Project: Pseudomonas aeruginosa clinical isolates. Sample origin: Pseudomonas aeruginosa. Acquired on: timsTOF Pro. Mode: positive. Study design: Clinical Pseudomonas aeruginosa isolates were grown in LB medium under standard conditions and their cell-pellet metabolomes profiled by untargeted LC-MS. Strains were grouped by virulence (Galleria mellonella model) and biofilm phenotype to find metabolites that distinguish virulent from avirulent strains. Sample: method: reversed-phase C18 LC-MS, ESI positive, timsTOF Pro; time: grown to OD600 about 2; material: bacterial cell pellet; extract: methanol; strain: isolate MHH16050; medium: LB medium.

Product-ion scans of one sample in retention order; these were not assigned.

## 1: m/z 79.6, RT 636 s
mz 47.8 abund 444, mz 49.8 abund 55, mz 61.7 abund 170, mz 62.8 abund 76, mz 63.7 abund 45, mz 64.7 abund 999, mz 79.6 abund 45, mz 79.6 abund 391

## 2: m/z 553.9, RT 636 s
mz 70.7 abund 999, mz 71.7 abund 125, mz 72.7 abund 519, mz 86.6 abund 450, mz 98.5 abund 134, mz 115.4 abund 139, mz 116.3 abund 205, mz 118.3 abund 125, mz 198.9 abund 123, mz 201.9 abund 114, mz 207.9 abund 112, mz 226.9 abund 135, mz 228.9 abund 275, mz 229.9 abund 214

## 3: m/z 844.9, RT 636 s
mz 70.7 abund 768, mz 119.3 abund 512, mz 169.1 abund 455, mz 196.9 abund 827, mz 198.9 abund 532, mz 226.9 abund 442, mz 228.9 abund 395, mz 229.9 abund 768, mz 246.9 abund 355, mz 331.1 abund 395, mz 344.2 abund 718, mz 456.4 abund 328, mz 732.0 abund 999, mz 733.1 abund 522

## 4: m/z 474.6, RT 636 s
mz 70.7 abund 392, mz 91.5 abund 414, mz 105.4 abund 114, mz 117.3 abund 120, mz 118.3 abund 463, mz 145.2 abund 171, mz 174.0 abund 527, mz 214.9 abund 149, mz 214.9 abund 999, mz 215.9 abund 96, mz 230.9 abund 490, mz 258.9 abund 577, mz 360.3 abund 250, mz 474.6 abund 101

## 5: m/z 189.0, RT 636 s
mz 51.8 abund 87, mz 63.7 abund 73, mz 78.6 abund 84, mz 90.5 abund 82, mz 91.5 abund 151, mz 93.4 abund 80, mz 116.3 abund 76, mz 117.3 abund 108, mz 118.3 abund 213, mz 131.2 abund 107, mz 132.2 abund 87, mz 169.0 abund 76, mz 171.0 abund 624, mz 188.9 abund 999

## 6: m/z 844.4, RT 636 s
mz 70.7 abund 999, mz 84.6 abund 220, mz 197.0 abund 539, mz 198.9 abund 208, mz 208.9 abund 204, mz 212.9 abund 290, mz 229.9 abund 416, mz 244.9 abund 252, mz 296.0 abund 214, mz 331.1 abund 278, mz 342.2 abund 252, mz 344.2 abund 693, mz 732.0 abund 803, mz 733.1 abund 488

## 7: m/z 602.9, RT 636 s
mz 70.7 abund 999, mz 72.7 abund 288, mz 74.7 abund 280, mz 86.6 abund 130, mz 119.3 abund 160, mz 120.3 abund 281, mz 169.1 abund 283, mz 171.0 abund 117, mz 194.9 abund 172, mz 228.9 abund 195, mz 229.9 abund 193, mz 412.3 abund 111, mz 474.6 abund 331, mz 500.5 abund 151

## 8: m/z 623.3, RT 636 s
mz 56.8 abund 168, mz 70.7 abund 999, mz 71.7 abund 207, mz 72.7 abund 834, mz 84.6 abund 278, mz 86.6 abund 915, mz 132.3 abund 210, mz 200.0 abund 249, mz 228.9 abund 340, mz 234.9 abund 210, mz 244.9 abund 873, mz 406.3 abund 259, mz 488.8 abund 262, mz 489.3 abund 197

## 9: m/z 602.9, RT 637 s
mz 70.7 abund 999, mz 72.7 abund 122, mz 74.7 abund 189, mz 86.6 abund 266, mz 119.3 abund 157, mz 120.3 abund 177, mz 169.1 abund 153, mz 228.9 abund 253, mz 229.9 abund 175, mz 251.8 abund 104, mz 363.4 abund 108, mz 412.3 abund 97, mz 474.6 abund 275, mz 475.6 abund 125

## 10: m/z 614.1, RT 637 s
mz 70.7 abund 999, mz 72.7 abund 386, mz 74.7 abund 249, mz 86.6 abund 252, mz 116.3 abund 213, mz 119.3 abund 264, mz 155.1 abund 153, mz 185.0 abund 229, mz 194.9 abund 198, mz 216.9 abund 170, mz 228.9 abund 153, mz 229.9 abund 361, mz 532.5 abund 147, mz 574.3 abund 163

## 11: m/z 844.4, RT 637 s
mz 70.7 abund 999, mz 86.6 abund 446, mz 101.5 abund 470, mz 169.1 abund 759, mz 197.0 abund 266, mz 198.9 abund 275, mz 226.9 abund 295, mz 228.9 abund 378, mz 229.9 abund 549, mz 344.2 abund 683, mz 732.0 abund 975, mz 733.1 abund 384, mz 734.1 abund 233, mz 844.4 abund 254

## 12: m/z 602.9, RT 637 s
mz 70.7 abund 999, mz 72.7 abund 421, mz 74.7 abund 259, mz 86.6 abund 196, mz 119.3 abund 337, mz 120.3 abund 161, mz 132.3 abund 154, mz 169.1 abund 288, mz 196.9 abund 301, mz 228.9 abund 155, mz 229.9 abund 255, mz 412.3 abund 199, mz 474.6 abund 702, mz 475.6 abund 239
